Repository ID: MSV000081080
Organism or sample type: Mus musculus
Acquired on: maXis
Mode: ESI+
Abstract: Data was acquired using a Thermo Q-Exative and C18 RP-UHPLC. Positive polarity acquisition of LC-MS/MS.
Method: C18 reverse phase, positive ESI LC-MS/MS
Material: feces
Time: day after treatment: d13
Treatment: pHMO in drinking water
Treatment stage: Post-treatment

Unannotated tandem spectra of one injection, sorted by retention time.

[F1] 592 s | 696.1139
ions = [(117.084,32),(133.081,32),(175.125,37),(186.116,35),(389.233,45),(425.241,32),(447.274,59),(483.279,38),(505.310,51),(563.353,39),(599.356,32),(621.387,35),(648.730,38),(649.401,33),(679.426,36),(692.756,35),(693.089,100),(693.429,46)]

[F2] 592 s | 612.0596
ions = [(331.194,49),(361.202,42),(366.208,83),(371.223,61),(389.234,84),(395.233,87),(400.244,45),(409.246,50),(409.745,59),(419.242,70),(424.251,100),(438.264,56),(447.271,95),(453.270,84),(477.280,59),(505.312,64),(609.375,56),(610.123,48)]

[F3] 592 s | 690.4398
ions = [(115.070,66),(133.079,57),(173.089,71),(175.128,70),(363.183,82),(367.201,82),(371.225,56),(380.229,60),(389.229,54),(396.224,64),(409.248,52),(425.241,90),(447.275,66),(454.262,90),(483.279,100),(505.312,55),(541.325,55),(634.399,58)]

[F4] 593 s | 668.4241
ions = [(108.081,2),(115.070,2),(117.087,1),(157.117,1),(175.128,1),(186.118,1),(303.163,1),(389.234,1),(395.235,1),(419.243,2),(435.240,1),(505.314,1),(526.331,1),(563.351,1),(619.725,1),(620.062,2),(665.415,1),(668.423,100)]

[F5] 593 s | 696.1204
ions = [(117.087,86),(380.233,38),(389.236,63),(421.224,40),(425.243,39),(438.267,33),(447.274,42),(467.289,41),(483.291,33),(505.316,67),(512.307,39),(541.326,58),(563.358,38),(679.434,40),(692.431,83),(692.767,100),(693.096,62),(693.428,59)]

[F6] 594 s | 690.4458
ions = [(117.085,49),(133.080,64),(173.090,46),(175.125,54),(367.207,52),(389.237,79),(396.226,83),(409.255,47),(425.243,63),(447.278,82),(454.265,100),(483.284,72),(503.297,47),(505.313,58),(563.358,46),(621.393,49),(668.083,83),(668.421,91)]

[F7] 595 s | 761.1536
ions = [(99.077,1),(331.193,1),(389.722,1),(404.230,1),(425.246,1),(447.275,2),(463.278,1),(468.778,1),(476.282,2),(483.292,1),(534.323,1),(549.335,1),(637.383,1),(679.453,1),(706.782,1),(712.121,2),(712.451,3),(761.154,100)]

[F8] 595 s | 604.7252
ions = [(117.088,2),(175.132,1),(313.188,1),(371.234,2),(375.227,1),(380.231,2),(389.242,3),(402.253,1),(431.265,1),(433.265,3),(447.279,3),(460.284,1),(491.308,2),(505.318,3),(549.346,2),(563.359,2),(564.368,1),(604.724,100)]

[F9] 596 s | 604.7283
ions = [(99.078,1),(108.083,1),(117.086,1),(313.192,1),(375.226,1),(387.222,1),(389.243,2),(433.270,2),(438.278,1),(447.286,2),(460.290,1),(467.294,1),(491.308,1),(505.324,2),(549.345,1),(561.348,1),(563.365,1),(604.728,100)]

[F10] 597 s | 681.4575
ions = [(117.088,43),(319.167,35),(389.242,47),(403.240,49),(409.256,32),(432.262,54),(447.284,83),(496.314,33),(505.318,70),(551.330,37),(563.363,33),(609.366,40),(621.409,34),(677.766,100),(678.101,98),(678.436,87),(678.773,57),(679.442,45)]

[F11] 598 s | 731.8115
ions = [(108.085,1),(117.088,1),(133.085,1),(233.167,1),(405.238,1),(418.253,1),(424.257,1),(447.280,1),(463.283,1),(477.289,1),(623.394,1),(682.777,1),(683.105,1),(683.444,2),(683.777,1),(723.471,1),(725.457,1),(731.811,100)]

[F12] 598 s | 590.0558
ions = [(87.042,1),(99.077,1),(108.085,1),(117.089,1),(175.129,1),(331.204,1),(351.223,1),(389.243,4),(447.285,3),(448.290,1),(467.302,2),(467.792,1),(496.317,1),(505.325,2),(545.357,1),(563.368,3),(564.365,1),(590.053,100)]

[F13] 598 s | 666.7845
ions = [(175.130,56),(313.195,46),(333.181,46),(381.227,56),(389.245,67),(438.274,64),(447.286,100),(449.263,64),(468.295,52),(505.329,49),(507.304,47),(526.334,51),(563.367,59),(565.340,49),(621.411,54),(663.090,55),(663.428,87),(663.767,74)]

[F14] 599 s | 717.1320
ions = [(117.090,1),(133.086,1),(177.109,1),(347.195,1),(396.249,1),(417.247,1),(419.251,1),(433.267,1),(439.266,1),(475.290,1),(482.300,1),(505.321,1),(668.099,1),(668.766,1),(669.100,1),(682.430,1),(709.462,1),(717.132,100)]

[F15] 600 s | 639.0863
ions = [(108.083,2),(115.073,1),(117.090,2),(175.128,3),(303.168,1),(331.202,1),(371.232,1),(389.244,1),(405.234,2),(419.251,1),(447.281,3),(453.285,2),(482.302,1),(505.326,2),(535.331,1),(563.363,1),(621.404,2),(639.084,100)]

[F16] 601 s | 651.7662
ions = [(117.088,96),(191.122,54),(347.192,61),(389.240,98),(405.233,90),(409.258,66),(417.252,67),(438.271,62),(447.280,70),(475.288,66),(504.308,84),(505.322,61),(525.338,55),(563.362,100),(622.399,58),(637.392,60),(648.739,74),(649.410,91)]

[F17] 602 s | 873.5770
ions = [(117.086,2),(186.118,2),(244.158,2),(389.246,2),(447.279,3),(505.326,3),(563.369,2),(620.387,1),(621.400,2),(679.439,3),(716.785,1),(731.458,1),(737.473,2),(780.476,1),(794.839,1),(825.194,2),(871.593,2),(873.577,100)]

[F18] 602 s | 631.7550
ions = [(117.089,72),(361.211,56),(366.223,46),(380.237,100),(389.241,97),(395.240,58),(409.254,77),(419.248,76),(424.262,85),(424.763,43),(438.276,79),(447.282,62),(448.291,51),(453.279,60),(460.289,50),(477.290,58),(482.302,55),(511.320,68)]

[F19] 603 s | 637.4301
ions = [(175.127,62),(331.201,58),(380.242,50),(389.242,100),(395.240,49),(419.252,68),(424.260,82),(447.287,54),(503.309,46),(505.318,76),(563.363,73),(564.365,46),(593.376,47),(621.403,61),(634.470,48),(634.901,87),(635.149,54),(635.399,68)]

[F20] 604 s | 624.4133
ions = [(108.084,2),(117.089,3),(175.133,1),(233.171,1),(375.232,1),(387.230,2),(389.247,2),(409.260,1),(419.255,2),(429.271,1),(433.267,2),(447.288,3),(491.309,1),(505.325,2),(563.366,2),(621.411,2),(622.020,9),(624.412,100)]

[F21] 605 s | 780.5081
ions = [(133.083,2),(157.121,2),(374.217,2),(388.229,2),(389.238,2),(454.772,2),(592.873,2),(607.385,2),(703.131,2),(731.476,4),(731.811,5),(732.148,3),(732.482,2),(733.136,2),(733.450,2),(777.514,2),(778.020,3),(780.507,100)]

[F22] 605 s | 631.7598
ions = [(117.089,50),(351.217,39),(361.214,58),(366.224,59),(380.238,43),(389.246,100),(395.251,43),(419.255,41),(424.262,65),(431.269,37),(438.278,56),(447.284,74),(467.300,48),(477.295,53),(482.303,46),(540.840,38),(563.369,41),(621.403,45)]

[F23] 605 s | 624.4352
ions = [(117.093,1),(175.137,1),(255.165,1),(375.245,1),(389.259,1),(402.270,1),(409.780,1),(431.288,1),(433.286,1),(447.302,2),(460.311,1),(491.327,2),(505.348,1),(563.388,1),(607.423,1),(621.429,2),(622.042,4),(624.435,100)]

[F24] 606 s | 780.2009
ions = [(117.094,2),(144.086,2),(188.113,2),(349.184,2),(433.286,3),(505.346,4),(519.346,3),(563.392,2),(687.474,3),(731.505,4),(731.840,3),(733.822,2),(736.166,3),(736.508,4),(736.841,4),(737.178,3),(737.503,3),(780.201,100)]

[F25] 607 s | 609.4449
ions = [(108.093,1),(117.097,3),(157.132,1),(175.142,1),(331.226,2),(380.262,2),(389.272,2),(409.292,2),(429.305,2),(433.295,1),(438.819,1),(447.315,4),(448.321,2),(467.334,2),(496.350,2),(505.362,3),(563.406,3),(609.443,100)]

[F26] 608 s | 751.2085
ions = [(115.082,1),(233.184,1),(391.249,1),(424.296,2),(454.804,1),(475.328,1),(490.338,2),(519.352,1),(613.433,1),(672.819,1),(673.493,1),(696.828,1),(702.174,2),(702.502,2),(702.845,1),(703.173,3),(739.531,2),(751.208,100)]

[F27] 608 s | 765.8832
ions = [(99.086,1),(115.084,1),(133.092,1),(373.253,1),(393.230,1),(402.280,1),(447.308,1),(469.816,1),(490.330,1),(505.353,1),(563.408,1),(607.449,1),(621.454,2),(665.473,1),(673.151,1),(717.179,1),(717.518,1),(765.884,100)]

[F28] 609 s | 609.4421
ions = [(117.096,2),(313.211,1),(331.227,1),(371.258,1),(380.767,1),(389.269,3),(390.272,1),(409.287,3),(409.791,1),(438.307,1),(438.818,1),(445.298,1),(447.314,3),(467.329,1),(505.357,3),(563.403,1),(603.432,1),(609.441,100)]

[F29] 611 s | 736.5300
ions = [(99.084,2),(117.094,1),(389.267,1),(391.249,1),(394.261,1),(405.267,1),(439.296,1),(446.314,1),(447.318,1),(468.324,1),(482.332,1),(570.386,1),(682.147,1),(687.495,1),(687.823,2),(688.163,1),(688.498,1),(736.530,100)]

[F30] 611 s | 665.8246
ions = [(117.097,53),(175.142,47),(350.234,47),(359.240,55),(380.262,67),(380.768,53),(388.260,63),(389.269,83),(409.285,60),(417.284,85),(438.806,51),(446.304,100),(447.315,82),(463.308,53),(467.337,56),(504.349,61),(505.359,78),(621.448,65)]

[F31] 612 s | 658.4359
ions = [(117.089,1),(380.241,1),(389.245,2),(409.261,1),(419.255,1),(424.265,1),(424.765,1),(447.286,2),(453.287,1),(467.300,1),(477.296,1),(496.316,1),(505.327,1),(563.369,1),(564.368,1),(621.409,1),(651.418,1),(658.436,100)]

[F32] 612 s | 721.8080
ions = [(157.122,1),(395.240,1),(405.245,1),(417.253,1),(446.274,1),(447.287,2),(460.293,1),(461.288,1),(491.311,1),(651.425,1),(652.428,1),(672.781,2),(673.112,2),(673.443,3),(673.778,1),(686.438,1),(719.462,1),(721.810,100)]

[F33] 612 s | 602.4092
ions = [(175.131,29),(186.120,25),(313.194,29),(331.204,29),(351.219,42),(380.241,51),(389.245,72),(390.251,32),(409.259,90),(429.277,26),(438.283,62),(438.781,56),(447.287,100),(467.298,46),(496.324,48),(496.824,27),(503.310,27),(505.326,38)]

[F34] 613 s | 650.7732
ions = [(117.088,64),(313.194,43),(351.219,41),(357.216,38),(361.216,46),(366.221,43),(389.244,51),(395.244,49),(409.259,55),(419.254,62),(424.267,100),(429.276,50),(438.280,65),(447.286,72),(453.286,63),(453.783,38),(477.302,44),(482.305,53)]

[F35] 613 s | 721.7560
ions = [(117.080,1),(133.074,1),(175.118,1),(177.096,1),(388.206,1),(389.218,1),(391.194,1),(402.223,1),(433.237,1),(447.257,1),(468.257,1),(497.283,1),(503.272,1),(621.368,1),(673.062,1),(673.396,1),(709.410,1),(721.756,100)]

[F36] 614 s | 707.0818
ions = [(87.040,1),(99.070,3),(117.080,2),(175.116,1),(177.096,2),(233.153,1),(361.192,2),(366.201,1),(389.219,2),(410.221,2),(467.263,1),(505.293,2),(651.374,2),(658.046,4),(658.384,4),(658.726,4),(659.050,2),(707.082,100)]

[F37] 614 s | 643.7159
ions = [(108.077,2),(117.081,1),(291.196,1),(371.204,1),(375.203,1),(380.213,2),(389.218,3),(402.223,1),(409.234,1),(429.243,1),(447.256,2),(460.257,1),(505.293,1),(549.310,1),(563.324,2),(607.352,1),(621.364,1),(643.714,100)]

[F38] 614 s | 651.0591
ions = [(117.082,58),(233.153,39),(380.213,55),(389.216,67),(395.217,100),(409.231,70),(419.225,57),(424.233,78),(438.250,87),(447.257,82),(453.253,37),(467.270,46),(482.271,48),(496.286,51),(511.288,60),(540.307,46),(563.325,37),(569.325,44)]

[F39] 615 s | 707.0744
ions = [(117.079,1),(157.109,1),(381.199,1),(395.207,1),(417.222,1),(439.232,1),(447.252,1),(468.256,1),(477.256,1),(497.266,1),(505.282,1),(518.287,1),(563.325,1),(651.365,1),(658.047,1),(658.714,2),(659.044,2),(707.074,100)]

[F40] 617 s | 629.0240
ions = [(108.077,3),(117.078,2),(157.106,2),(186.102,2),(233.151,2),(313.163,1),(331.174,2),(387.194,2),(389.207,3),(438.235,2),(447.242,5),(467.755,2),(505.278,3),(609.338,1),(621.342,4),(622.358,1),(627.341,5),(629.023,100)]

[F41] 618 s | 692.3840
ions = [(117.076,2),(175.112,1),(361.179,1),(389.203,1),(417.711,1),(446.232,1),(447.237,2),(460.238,1),(463.233,1),(475.248,1),(505.274,1),(563.309,1),(621.345,1),(637.329,1),(643.689,2),(644.023,2),(679.373,1),(692.384,100)]

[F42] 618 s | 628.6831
ions = [(117.077,1),(175.112,1),(351.182,1),(380.197,2),(389.207,2),(409.217,1),(409.716,1),(438.234,1),(438.735,1),(447.237,2),(467.250,2),(467.752,1),(505.271,2),(525.292,1),(554.307,1),(563.308,2),(621.347,3),(628.683,100)]

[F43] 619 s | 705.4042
ions = [(115.062,42),(117.075,54),(389.203,100),(409.220,43),(410.209,52),(439.223,71),(447.236,58),(467.253,50),(468.243,92),(497.260,44),(505.270,59),(621.344,59),(658.028,49),(679.376,65),(701.711,52),(702.050,81),(702.385,49),(702.717,41)]

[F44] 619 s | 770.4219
ions = [(133.069,2),(177.090,1),(345.161,1),(424.217,1),(446.730,1),(447.240,2),(461.238,1),(549.295,1),(621.333,1),(692.053,2),(707.046,2),(721.394,5),(721.734,3),(722.064,6),(722.395,4),(722.729,2),(767.419,2),(770.424,100)]

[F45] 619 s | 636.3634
ions = [(117.077,65),(335.171,42),(373.192,45),(375.188,44),(380.199,52),(389.203,100),(409.215,49),(409.719,48),(431.226,66),(433.223,64),(438.232,77),(447.240,93),(460.249,70),(489.257,45),(496.272,41),(496.770,47),(505.275,51),(547.290,49)]

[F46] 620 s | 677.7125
ions = [(108.073,3),(115.061,2),(117.076,2),(395.206,2),(419.211,2),(447.242,4),(505.277,2),(563.310,2),(621.343,2),(628.683,2),(629.019,2),(629.352,3),(658.369,2),(674.852,3),(675.111,4),(675.364,2),(675.608,2),(677.712,100)]

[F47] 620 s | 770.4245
ions = [(305.128,1),(403.210,1),(419.209,2),(446.233,1),(468.248,2),(505.262,1),(512.265,1),(549.293,1),(692.384,2),(692.721,2),(693.047,1),(707.394,1),(721.403,2),(721.729,3),(722.064,2),(722.390,2),(767.416,2),(770.426,100)]

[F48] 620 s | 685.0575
ions = [(117.078,63),(175.113,63),(380.197,100),(389.205,79),(405.198,55),(409.217,62),(417.211,66),(438.235,57),(446.233,71),(447.238,55),(453.234,54),(475.248,86),(475.749,53),(496.264,58),(504.267,67),(505.270,57),(621.346,56),(628.691,56)]

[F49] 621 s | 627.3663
ions = [(117.077,40),(313.160,39),(351.187,40),(371.193,42),(380.198,42),(389.206,99),(409.217,67),(409.721,46),(447.240,69),(467.752,43),(496.265,52),(496.771,38),(505.272,89),(506.279,43),(525.286,41),(563.306,100),(564.310,45),(621.342,88)]

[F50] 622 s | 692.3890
ions = [(117.078,1),(388.200,1),(389.206,1),(405.196,1),(417.218,1),(417.714,1),(438.238,1),(446.234,1),(447.242,1),(463.234,1),(467.256,1),(475.251,1),(504.268,1),(505.277,1),(621.345,1),(637.340,1),(679.379,1),(692.390,100)]

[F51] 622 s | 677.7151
ions = [(361.181,1),(389.207,2),(409.217,1),(419.211,1),(424.221,1),(438.236,1),(447.240,1),(477.253,1),(482.258,1),(505.277,1),(511.276,1),(563.317,1),(621.348,1),(629.363,1),(674.861,1),(675.114,1),(675.368,1),(677.716,100)]

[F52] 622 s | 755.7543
ions = [(99.068,1),(117.077,2),(333.143,1),(424.225,1),(446.235,1),(460.749,1),(483.252,2),(525.289,1),(541.276,1),(692.388,1),(706.728,2),(707.060,3),(707.391,4),(707.731,2),(709.391,1),(723.418,2),(752.402,2),(755.756,100)]

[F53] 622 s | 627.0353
ions = [(233.149,34),(313.163,45),(331.170,33),(371.199,34),(380.204,53),(389.206,99),(409.221,71),(409.723,32),(438.235,61),(438.738,33),(447.240,100),(467.256,68),(496.274,49),(505.280,97),(525.285,40),(563.313,83),(564.318,32),(621.349,88)]

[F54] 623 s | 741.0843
ions = [(133.071,1),(330.162,1),(388.196,1),(424.223,1),(431.232,1),(453.244,1),(482.768,1),(563.304,1),(677.382,1),(692.057,3),(692.391,5),(692.727,5),(693.058,3),(693.398,1),(721.735,1),(722.079,1),(738.062,1),(741.085,100)]

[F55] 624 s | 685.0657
ions = [(117.078,53),(133.071,55),(380.203,46),(389.207,100),(405.199,61),(409.221,61),(417.216,67),(438.239,47),(446.239,60),(447.243,68),(467.253,52),(475.253,56),(475.747,52),(505.278,57),(628.687,44),(629.021,56),(629.350,48),(663.038,62)]

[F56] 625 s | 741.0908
ions = [(374.697,1),(389.212,1),(403.210,1),(409.225,1),(432.225,1),(461.245,1),(496.274,1),(519.277,1),(677.386,1),(692.063,1),(692.397,2),(692.730,1),(693.068,1),(725.384,1),(726.399,1),(738.422,1),(739.409,1),(741.091,100)]

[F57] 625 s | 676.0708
ions = [(117.078,39),(361.182,48),(380.205,38),(389.211,50),(395.214,41),(409.224,38),(424.230,45),(438.244,44),(447.249,44),(453.750,39),(482.267,37),(505.281,39),(563.316,46),(621.355,38),(628.694,100),(629.028,75),(629.360,49),(651.361,44)]

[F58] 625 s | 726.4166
ions = [(117.078,1),(235.128,1),(419.220,1),(424.225,1),(424.728,1),(438.242,1),(446.736,1),(477.258,1),(482.266,2),(621.351,1),(677.386,4),(677.723,5),(678.057,5),(678.389,2),(680.395,1),(706.727,2),(723.411,1),(726.417,100)]

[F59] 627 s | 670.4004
ions = [(117.079,48),(313.170,51),(361.186,63),(380.212,59),(395.214,47),(419.224,49),(424.232,51),(431.236,50),(438.244,100),(447.254,57),(482.769,47),(489.271,48),(511.283,51),(628.700,58),(667.378,63),(667.636,58),(667.875,57),(668.380,87)]

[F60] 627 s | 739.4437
ions = [(117.079,64),(380.211,49),(389.214,71),(432.228,60),(447.249,52),(467.264,54),(468.259,58),(490.263,63),(505.291,52),(519.286,52),(563.325,47),(692.395,60),(735.756,100),(736.084,66),(736.421,89),(736.759,47),(737.087,62),(737.432,73)]
